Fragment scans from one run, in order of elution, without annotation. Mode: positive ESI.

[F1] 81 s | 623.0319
289.9301 Th / 5
331.9437 Th / 7
351.9509 Th / 5
393.9627 Th / 15
413.9714 Th / 10
415.9655 Th / 8
455.9819 Th / 13
457.9788 Th / 4
475.9882 Th / 15
477.9854 Th / 29
540.0032 Th / 73
541.0057 Th / 8
558.0153 Th / 21
623.0320 Th / 100

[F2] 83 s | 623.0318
289.9311 Th / 4
331.9428 Th / 7
351.9514 Th / 5
393.9630 Th / 15
413.9714 Th / 9
415.9664 Th / 10
455.9824 Th / 14
457.9799 Th / 5
475.9893 Th / 14
477.9858 Th / 30
540.0035 Th / 74
541.0054 Th / 10
558.0139 Th / 23
623.0311 Th / 100

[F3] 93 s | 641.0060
158.9376 Th / 15
602.0211 Th / 100
604.0429 Th / 15
622.0310 Th / 40

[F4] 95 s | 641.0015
327.2184 Th / 17
341.2171 Th / 20
582.0139 Th / 14
602.0223 Th / 100
622.0220 Th / 31

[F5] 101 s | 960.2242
337.1728 Th / 3
339.1810 Th / 43
340.1856 Th / 12
341.1984 Th / 28
342.1964 Th / 5
357.1902 Th / 8
622.0334 Th / 7
644.0088 Th / 100
645.0101 Th / 19

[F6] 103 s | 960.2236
158.9424 Th / 4
339.1850 Th / 55
340.1841 Th / 13
341.1990 Th / 42
343.2176 Th / 6
357.1938 Th / 7
571.7582 Th / 3
622.0222 Th / 5
644.0081 Th / 100
645.0162 Th / 18

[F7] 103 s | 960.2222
158.9417 Th / 6
339.1845 Th / 60
340.1869 Th / 27
341.1959 Th / 41
343.2135 Th / 5
357.1959 Th / 15
358.1948 Th / 7
540.7669 Th / 4
622.0413 Th / 4
644.0111 Th / 100
645.0197 Th / 22
646.0087 Th / 4

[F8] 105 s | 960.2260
339.1826 Th / 53
340.1880 Th / 17
341.1993 Th / 33
342.2110 Th / 4
357.1901 Th / 8
358.1977 Th / 6
644.0132 Th / 100
645.0126 Th / 20

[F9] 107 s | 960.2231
339.1828 Th / 76
340.1859 Th / 13
341.1982 Th / 46
342.1996 Th / 12
343.2150 Th / 10
357.1884 Th / 7
644.0123 Th / 100
645.0043 Th / 13
646.0248 Th / 4

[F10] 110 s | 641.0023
226.9337 Th / 17
326.9234 Th / 18
392.8514 Th / 17
602.0228 Th / 100
603.0260 Th / 18
622.0258 Th / 42
641.0040 Th / 39

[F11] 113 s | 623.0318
269.9225 Th / 5
289.9301 Th / 6
331.9430 Th / 9
351.9514 Th / 8
353.9482 Th / 4
373.9564 Th / 4
393.9627 Th / 18
413.9704 Th / 13
415.9670 Th / 12
455.9826 Th / 16
457.9790 Th / 6
475.9901 Th / 20
477.9856 Th / 34
478.9820 Th / 4
540.0036 Th / 83
541.0059 Th / 9
558.0147 Th / 30
559.0182 Th / 4
623.0326 Th / 100

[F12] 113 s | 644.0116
397.1997 Th / 3
455.9760 Th / 4
540.0059 Th / 4
602.0242 Th / 20
603.0230 Th / 4
622.0339 Th / 6
639.9623 Th / 3
644.0089 Th / 100

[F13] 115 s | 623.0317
289.9317 Th / 7
290.9140 Th / 4
291.9260 Th / 4
331.9444 Th / 10
351.9525 Th / 6
353.9477 Th / 4
393.9637 Th / 17
413.9711 Th / 10
415.9656 Th / 11
455.9829 Th / 14
457.9763 Th / 4
475.9901 Th / 17
477.9860 Th / 31
478.9841 Th / 4
540.0042 Th / 85
541.0070 Th / 9
558.0160 Th / 26
559.0202 Th / 4
623.0320 Th / 100

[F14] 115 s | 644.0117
538.0085 Th / 4
602.0294 Th / 18
603.0211 Th / 6
644.0113 Th / 100

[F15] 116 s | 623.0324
289.9315 Th / 5
290.9141 Th / 4
331.9429 Th / 9
351.9514 Th / 5
353.9471 Th / 4
393.9632 Th / 15
413.9704 Th / 11
415.9658 Th / 11
455.9824 Th / 15
457.9799 Th / 4
475.9892 Th / 18
477.9861 Th / 29
478.9832 Th / 4
540.0037 Th / 78
541.0068 Th / 8
558.0146 Th / 26
623.0314 Th / 100

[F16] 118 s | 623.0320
269.9231 Th / 4
289.9309 Th / 5
290.9133 Th / 5
291.9259 Th / 4
331.9436 Th / 9
351.9518 Th / 6
373.9567 Th / 4
393.9637 Th / 20
395.9606 Th / 4
413.9712 Th / 12
415.9658 Th / 12
455.9820 Th / 18
457.9789 Th / 6
475.9892 Th / 20
477.9842 Th / 31
540.0035 Th / 85
541.0062 Th / 9
558.0145 Th / 28
623.0322 Th / 100

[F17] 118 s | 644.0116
287.1602 Th / 5
329.1629 Th / 5
540.0066 Th / 5
602.0270 Th / 22
622.0208 Th / 10
644.0107 Th / 100

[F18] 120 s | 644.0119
341.1992 Th / 9
389.0027 Th / 4
421.8804 Th / 6
457.9776 Th / 6
466.8099 Th / 5
488.8044 Th / 5
540.0082 Th / 6
602.0245 Th / 28
622.0292 Th / 6
637.9496 Th / 4
644.0101 Th / 100

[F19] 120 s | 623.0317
289.9305 Th / 5
331.9441 Th / 8
351.9508 Th / 7
393.9627 Th / 17
413.9698 Th / 9
415.9664 Th / 10
455.9819 Th / 13
457.9807 Th / 5
475.9900 Th / 16
477.9854 Th / 27
540.0030 Th / 76
541.0057 Th / 10
558.0140 Th / 25
623.0313 Th / 100

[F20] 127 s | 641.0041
327.2224 Th / 19
339.1821 Th / 19
479.5807 Th / 19
602.0234 Th / 100
603.0320 Th / 27
623.0311 Th / 20

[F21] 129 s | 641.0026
602.0189 Th / 100
603.0229 Th / 17
622.0258 Th / 57

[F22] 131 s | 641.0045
400.8940 Th / 27
449.0467 Th / 27
497.7917 Th / 23
602.0212 Th / 100
622.0305 Th / 40

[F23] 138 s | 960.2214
339.1823 Th / 58
340.1864 Th / 17
341.1979 Th / 27
342.2090 Th / 4
343.2131 Th / 11
357.1980 Th / 9
359.2092 Th / 4
622.0220 Th / 6
644.0142 Th / 100
645.0097 Th / 25

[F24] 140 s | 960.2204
339.1821 Th / 57
340.1880 Th / 18
341.1983 Th / 28
342.2012 Th / 8
343.2116 Th / 5
357.1970 Th / 14
622.0334 Th / 7
644.0114 Th / 100
645.0150 Th / 12

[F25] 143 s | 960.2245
339.1833 Th / 74
340.1887 Th / 17
341.2006 Th / 42
342.2013 Th / 11
343.2151 Th / 10
357.1934 Th / 18
358.2025 Th / 4
409.3890 Th / 4
421.8221 Th / 7
644.0094 Th / 100
645.0041 Th / 12
646.0215 Th / 4

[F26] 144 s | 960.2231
339.1807 Th / 76
340.1869 Th / 18
341.2005 Th / 25
342.2004 Th / 11
343.2121 Th / 6
344.2231 Th / 5
357.1980 Th / 9
622.0323 Th / 4
644.0121 Th / 100
645.0069 Th / 11
646.0047 Th / 6

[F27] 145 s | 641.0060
158.9439 Th / 26
304.8900 Th / 29
325.2185 Th / 22
341.1987 Th / 22
472.8511 Th / 24
498.8368 Th / 22
602.0211 Th / 100
622.0275 Th / 32

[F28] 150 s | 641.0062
298.8770 Th / 13
339.1854 Th / 14
346.9339 Th / 12
496.8973 Th / 12
542.7305 Th / 12
602.0197 Th / 100
622.0256 Th / 18
641.0106 Th / 17

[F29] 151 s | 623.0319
269.9218 Th / 4
289.9300 Th / 5
331.9425 Th / 8
351.9499 Th / 6
353.9464 Th / 4
393.9627 Th / 18
413.9698 Th / 13
415.9673 Th / 11
455.9824 Th / 15
457.9769 Th / 5
475.9890 Th / 17
477.9843 Th / 30
540.0037 Th / 84
541.0070 Th / 9
558.0144 Th / 25
623.0311 Th / 100

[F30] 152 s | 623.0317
269.9213 Th / 4
287.9349 Th / 4
289.9308 Th / 5
290.9133 Th / 4
331.9438 Th / 9
351.9495 Th / 6
393.9626 Th / 16
413.9698 Th / 12
415.9662 Th / 12
455.9835 Th / 15
457.9776 Th / 5
475.9897 Th / 17
477.9852 Th / 31
540.0032 Th / 83
541.0065 Th / 9
558.0149 Th / 24
623.0323 Th / 100

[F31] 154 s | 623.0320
269.9216 Th / 4
287.9363 Th / 4
289.9305 Th / 6
290.9142 Th / 4
291.9262 Th / 4
331.9424 Th / 10
351.9505 Th / 8
373.9559 Th / 4
393.9629 Th / 18
395.9581 Th / 4
413.9700 Th / 11
415.9658 Th / 12
455.9816 Th / 16
457.9778 Th / 6
475.9900 Th / 17
477.9852 Th / 33
540.0032 Th / 82
541.0073 Th / 11
558.0144 Th / 27
623.0318 Th / 100

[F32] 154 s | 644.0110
582.0128 Th / 6
602.0230 Th / 14
622.0115 Th / 5
644.0093 Th / 100

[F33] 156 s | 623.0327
289.9312 Th / 7
331.9442 Th / 10
351.9511 Th / 8
353.9458 Th / 4
373.9565 Th / 4
393.9631 Th / 18
413.9690 Th / 11
415.9658 Th / 11
455.9825 Th / 17
457.9797 Th / 5
475.9890 Th / 20
477.9848 Th / 31
540.0035 Th / 90
541.0068 Th / 11
558.0151 Th / 29
623.0322 Th / 100

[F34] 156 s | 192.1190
91.0251 Th / 67
107.0218 Th / 3
109.0355 Th / 4
119.0234 Th / 100
120.0263 Th / 10
135.0191 Th / 6
192.1202 Th / 4

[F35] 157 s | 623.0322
269.9228 Th / 4
289.9310 Th / 5
290.9145 Th / 4
291.9270 Th / 4
329.9480 Th / 4
331.9435 Th / 10
351.9512 Th / 8
353.9457 Th / 5
393.9641 Th / 19
413.9689 Th / 12
415.9656 Th / 12
455.9825 Th / 17
457.9782 Th / 5
475.9891 Th / 19
477.9848 Th / 33
478.9849 Th / 4
540.0042 Th / 86
541.0063 Th / 10
558.0143 Th / 29
623.0320 Th / 100

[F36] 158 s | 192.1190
65.0056 Th / 5
84.9291 Th / 8
91.0257 Th / 50
107.0209 Th / 9
109.0376 Th / 17
118.0383 Th / 7
119.0234 Th / 100
120.0279 Th / 7
135.0196 Th / 26
192.1180 Th / 14

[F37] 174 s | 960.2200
90.9467 Th / 4
216.9047 Th / 5
339.1817 Th / 62
340.1890 Th / 13
341.1994 Th / 42
342.1922 Th / 4
344.2248 Th / 4
357.1951 Th / 5
386.1909 Th / 5
387.2125 Th / 6
644.0079 Th / 100
645.0173 Th / 11
646.0161 Th / 6

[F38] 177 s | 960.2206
158.9443 Th / 5
339.1855 Th / 53
340.1907 Th / 13
341.1982 Th / 29
342.1981 Th / 11
357.1956 Th / 7
622.0281 Th / 8
644.0105 Th / 100
645.0130 Th / 13
876.8983 Th / 4

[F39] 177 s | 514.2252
140.0829 Th / 11
150.0681 Th / 65
168.0799 Th / 12
264.1237 Th / 10
271.0910 Th / 13
280.0996 Th / 8
293.1089 Th / 13
308.1147 Th / 29
309.1211 Th / 11
322.1230 Th / 9
353.1348 Th / 8
376.1487 Th / 11
380.1480 Th / 7
433.6685 Th / 11
455.6799 Th / 10
483.1938 Th / 7
492.2090 Th / 15
505.2180 Th / 28
505.7224 Th / 18
506.2193 Th / 8
512.2562 Th / 7
514.2214 Th / 100

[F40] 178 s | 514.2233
140.0837 Th / 13
150.0683 Th / 60
151.0724 Th / 10
168.0824 Th / 11
271.0954 Th / 10
293.1103 Th / 11
308.1188 Th / 50
309.1191 Th / 16
331.1266 Th / 7
353.1427 Th / 10
367.1283 Th / 10
371.1396 Th / 7
446.1635 Th / 7
455.6814 Th / 17
456.1861 Th / 13
464.6851 Th / 14
483.7079 Th / 7
491.2192 Th / 7
492.2086 Th / 9
492.7053 Th / 10
505.2176 Th / 21
514.2225 Th / 100

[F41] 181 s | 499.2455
150.0690 Th / 50
151.0724 Th / 6
274.1296 Th / 46
275.1339 Th / 8
282.1166 Th / 6
316.1493 Th / 4
337.1058 Th / 4
338.1612 Th / 8
338.6677 Th / 5
361.1672 Th / 7
378.1832 Th / 5
418.6964 Th / 5
419.1999 Th / 6
423.1873 Th / 5
440.7043 Th / 7
450.1997 Th / 4
468.2248 Th / 9
477.2330 Th / 14
477.7343 Th / 7
490.2419 Th / 6
490.7401 Th / 8
499.2460 Th / 100

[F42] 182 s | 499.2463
150.0686 Th / 53
151.0707 Th / 6
274.1295 Th / 39
275.1336 Th / 7
295.1258 Th / 4
304.1292 Th / 4
316.1481 Th / 6
338.1609 Th / 7
361.1664 Th / 8
365.6629 Th / 4
418.6915 Th / 7
419.1914 Th / 5
440.7031 Th / 6
449.7101 Th / 4
450.1990 Th / 4
468.2249 Th / 7
468.7321 Th / 5
477.2310 Th / 10
477.7344 Th / 9
490.2381 Th / 13
490.7425 Th / 7
499.2457 Th / 100

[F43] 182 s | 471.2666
114.0646 Th / 35
136.0883 Th / 48
142.0623 Th / 35
150.0685 Th / 100
151.0723 Th / 19
181.1130 Th / 26
185.0714 Th / 17
186.1296 Th / 14
209.1105 Th / 24
226.1384 Th / 16
254.1341 Th / 15
294.2072 Th / 14
295.1530 Th / 17
298.1655 Th / 24
308.1497 Th / 35
326.1611 Th / 23
354.7224 Th / 11
359.7195 Th / 26
368.7260 Th / 16
386.2005 Th / 12
434.2639 Th / 10
439.2526 Th / 11

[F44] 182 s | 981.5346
150.0683 Th / 2
187.1029 Th / 1
215.1013 Th / 3
225.1062 Th / 1
243.0972 Th / 5
244.1017 Th / 2
268.1196 Th / 1
326.1407 Th / 1
409.2004 Th / 1
420.1851 Th / 9
421.1862 Th / 3
499.2482 Th / 1
499.7440 Th / 1
503.2186 Th / 1
937.5125 Th / 4
938.5055 Th / 2
959.4867 Th / 1
960.4894 Th / 1
961.5000 Th / 1
963.5155 Th / 1
964.5248 Th / 1
981.5341 Th / 100

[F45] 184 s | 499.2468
150.0682 Th / 56
151.0760 Th / 11
168.0824 Th / 8
274.1298 Th / 42
275.1367 Th / 10
282.1161 Th / 7
337.1090 Th / 8
355.1221 Th / 11
378.1803 Th / 17
378.6774 Th / 8
418.6860 Th / 13
419.1904 Th / 12
441.2005 Th / 9
449.7097 Th / 7
450.1924 Th / 7
468.2265 Th / 10
468.7264 Th / 10
477.2310 Th / 15
478.2402 Th / 7
490.2381 Th / 13
490.7380 Th / 7
499.2445 Th / 100

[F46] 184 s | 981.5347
158.9426 Th / 3
215.1036 Th / 3
226.9360 Th / 2
243.0980 Th / 4
244.1004 Th / 3
304.1305 Th / 2
356.1619 Th / 3
357.1934 Th / 4
420.1806 Th / 8
421.1893 Th / 3
642.7932 Th / 2
644.0165 Th / 5
808.6774 Th / 2
963.5262 Th / 4
981.5320 Th / 100

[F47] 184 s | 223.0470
84.9301 Th / 17
149.0270 Th / 11
158.9753 Th / 15
164.9634 Th / 16
176.9595 Th / 23
190.9824 Th / 70
191.9831 Th / 20
194.9733 Th / 15
207.0138 Th / 72
208.9932 Th / 100
210.9918 Th / 18

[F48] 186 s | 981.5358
309.1657 Th / 4
339.1868 Th / 4
355.1757 Th / 5
357.1866 Th / 9
358.1878 Th / 4
359.2069 Th / 10
409.2131 Th / 5
420.1826 Th / 7
644.0087 Th / 11
981.5404 Th / 100

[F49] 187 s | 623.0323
289.9305 Th / 6
291.9266 Th / 4
331.9433 Th / 10
333.9385 Th / 4
351.9507 Th / 7
353.9478 Th / 4
373.9574 Th / 5
393.9636 Th / 18
395.9582 Th / 4
413.9696 Th / 13
415.9650 Th / 11
455.9829 Th / 18
457.9783 Th / 5
475.9883 Th / 16
477.9848 Th / 32
540.0043 Th / 86
541.0085 Th / 9
558.0152 Th / 26
623.0315 Th / 100

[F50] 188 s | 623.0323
269.9243 Th / 4
289.9304 Th / 5
291.9269 Th / 4
331.9433 Th / 9
333.9383 Th / 4
351.9514 Th / 8
353.9453 Th / 5
373.9549 Th / 4
393.9632 Th / 20
395.9601 Th / 4
413.9704 Th / 12
415.9669 Th / 12
455.9825 Th / 16
457.9784 Th / 4
475.9897 Th / 17
477.9847 Th / 32
478.9827 Th / 4
540.0041 Th / 87
541.0052 Th / 9
558.0146 Th / 26
559.0189 Th / 4
623.0314 Th / 100

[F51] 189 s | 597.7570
128.9249 Th / 9
140.0820 Th / 8
283.9752 Th / 6
348.1349 Th / 6
392.8677 Th / 9
408.8519 Th / 6
432.9930 Th / 6
438.1776 Th / 5
465.2052 Th / 6
473.2027 Th / 100
473.7019 Th / 54
474.2031 Th / 8
475.1991 Th / 5
505.1995 Th / 23
505.6997 Th / 14
506.2000 Th / 5
565.7585 Th / 21
566.2567 Th / 18
567.2479 Th / 8
568.7626 Th / 14
569.2733 Th / 10
597.7516 Th / 18

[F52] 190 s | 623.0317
269.9242 Th / 4
289.9304 Th / 5
331.9441 Th / 10
351.9505 Th / 7
393.9633 Th / 17
413.9714 Th / 12
415.9660 Th / 11
455.9826 Th / 17
457.9781 Th / 5
475.9902 Th / 19
477.9851 Th / 33
540.0042 Th / 88
541.0048 Th / 10
558.0154 Th / 27
623.0323 Th / 100

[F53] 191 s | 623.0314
269.9222 Th / 4
287.9359 Th / 4
289.9304 Th / 6
291.9256 Th / 5
331.9427 Th / 9
351.9509 Th / 8
353.9458 Th / 4
393.9624 Th / 23
413.9700 Th / 11
415.9667 Th / 11
455.9828 Th / 14
457.9774 Th / 5
475.9893 Th / 22
477.9858 Th / 33
540.0043 Th / 86
541.0076 Th / 10
558.0147 Th / 30
559.0161 Th / 4
623.0324 Th / 100

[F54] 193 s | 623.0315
269.9242 Th / 4
289.9302 Th / 5
290.9128 Th / 4
291.9260 Th / 4
331.9442 Th / 10
351.9501 Th / 8
353.9472 Th / 4
393.9621 Th / 18
413.9707 Th / 9
415.9645 Th / 11
455.9829 Th / 15
457.9771 Th / 5
475.9895 Th / 19
477.9851 Th / 32
540.0034 Th / 83
541.0072 Th / 8
558.0149 Th / 24
623.0315 Th / 100

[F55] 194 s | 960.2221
158.9437 Th / 6
326.1568 Th / 4
339.1821 Th / 49
340.1872 Th / 11
341.1995 Th / 18
357.1894 Th / 10
439.2586 Th / 5
458.8526 Th / 4
644.0129 Th / 100
645.0122 Th / 11

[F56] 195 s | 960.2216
158.9431 Th / 5
226.9318 Th / 5
326.1585 Th / 7
339.1833 Th / 61
340.1839 Th / 16
341.2002 Th / 19
342.2065 Th / 7
343.2236 Th / 7
357.1996 Th / 13
358.1952 Th / 6
386.1991 Th / 8
564.8297 Th / 5
644.0118 Th / 100
645.0139 Th / 15

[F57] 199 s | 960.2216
181.1168 Th / 4
278.8761 Th / 5
339.1842 Th / 55
340.1839 Th / 15
341.1984 Th / 29
342.2041 Th / 12
357.1924 Th / 5
386.2050 Th / 4
418.9874 Th / 5
622.0365 Th / 5
644.0125 Th / 100
645.0162 Th / 13
646.0101 Th / 4

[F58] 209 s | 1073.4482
167.0600 Th / 14
215.1015 Th / 20
227.9858 Th / 11
229.9830 Th / 20
243.0973 Th / 60
298.1648 Th / 11
308.1486 Th / 71
309.1552 Th / 18
326.1611 Th / 100
327.1619 Th / 20
356.1889 Th / 19
439.2496 Th / 96
440.2512 Th / 24
498.0987 Th / 69
499.1032 Th / 17
500.0988 Th / 60
501.1013 Th / 19
912.3602 Th / 14
914.3499 Th / 15
1053.4377 Th / 13
1054.4369 Th / 16
1055.4381 Th / 15

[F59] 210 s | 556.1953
227.9857 Th / 43
228.9919 Th / 8
229.9841 Th / 37
230.9875 Th / 9
295.1294 Th / 12
304.1324 Th / 11
346.1448 Th / 8
355.1573 Th / 11
378.1586 Th / 10
378.6639 Th / 11
386.0302 Th / 8
388.0294 Th / 15
488.6516 Th / 10
507.2213 Th / 11
533.1846 Th / 9
534.1822 Th / 20
545.2411 Th / 8
546.1885 Th / 22
546.6891 Th / 8
547.1938 Th / 16
547.6951 Th / 12
556.1932 Th / 100

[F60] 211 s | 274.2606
70.0326 Th / 6
84.9296 Th / 15
88.0473 Th / 5
99.9589 Th / 8
102.0663 Th / 4
106.0588 Th / 12
117.9706 Th / 3
140.8931 Th / 4
158.9050 Th / 5
162.8993 Th / 3
194.9214 Th / 4
212.9308 Th / 4
224.9133 Th / 4
228.9448 Th / 3
230.2326 Th / 5
256.2512 Th / 14
257.2511 Th / 6
274.2598 Th / 100

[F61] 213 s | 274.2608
70.0324 Th / 2
88.0454 Th / 5
102.0641 Th / 7
102.9431 Th / 3
106.0582 Th / 6
107.0628 Th / 2
114.8924 Th / 2
130.9763 Th / 2
140.8935 Th / 4
162.9407 Th / 2
170.9353 Th / 3
188.9522 Th / 2
196.9243 Th / 2
212.2182 Th / 2
214.9010 Th / 2
230.2315 Th / 4
256.2483 Th / 18
257.2515 Th / 4
274.2604 Th / 100

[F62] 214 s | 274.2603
70.0262 Th / 2
84.9297 Th / 4
88.0467 Th / 10
99.9591 Th / 3
102.0646 Th / 2
102.9419 Th / 3
106.0580 Th / 8
140.8935 Th / 3
151.0166 Th / 2
158.9073 Th / 3
170.9310 Th / 2
176.9211 Th / 3
192.9230 Th / 3
194.9270 Th / 2
212.2144 Th / 3
214.8984 Th / 3
230.2309 Th / 4
256.2475 Th / 30
257.2544 Th / 7
274.2602 Th / 100

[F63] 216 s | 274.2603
70.0337 Th / 3
84.9297 Th / 3
88.0461 Th / 3
99.9614 Th / 3
101.0339 Th / 2
102.0659 Th / 3
106.0581 Th / 11
114.8922 Th / 2
152.9284 Th / 2
158.9082 Th / 7
170.9361 Th / 2
176.9197 Th / 3
188.9467 Th / 3
194.9283 Th / 3
197.0389 Th / 2
212.9344 Th / 3
229.9757 Th / 3
230.2326 Th / 3
230.9432 Th / 2
256.2501 Th / 19
257.2544 Th / 5
274.2603 Th / 100

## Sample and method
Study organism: Rivulariaceae
MS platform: maXis
Sample: method: C18 reversed phase LC-MS/MS, maXis Q-TOF, ESI
Project: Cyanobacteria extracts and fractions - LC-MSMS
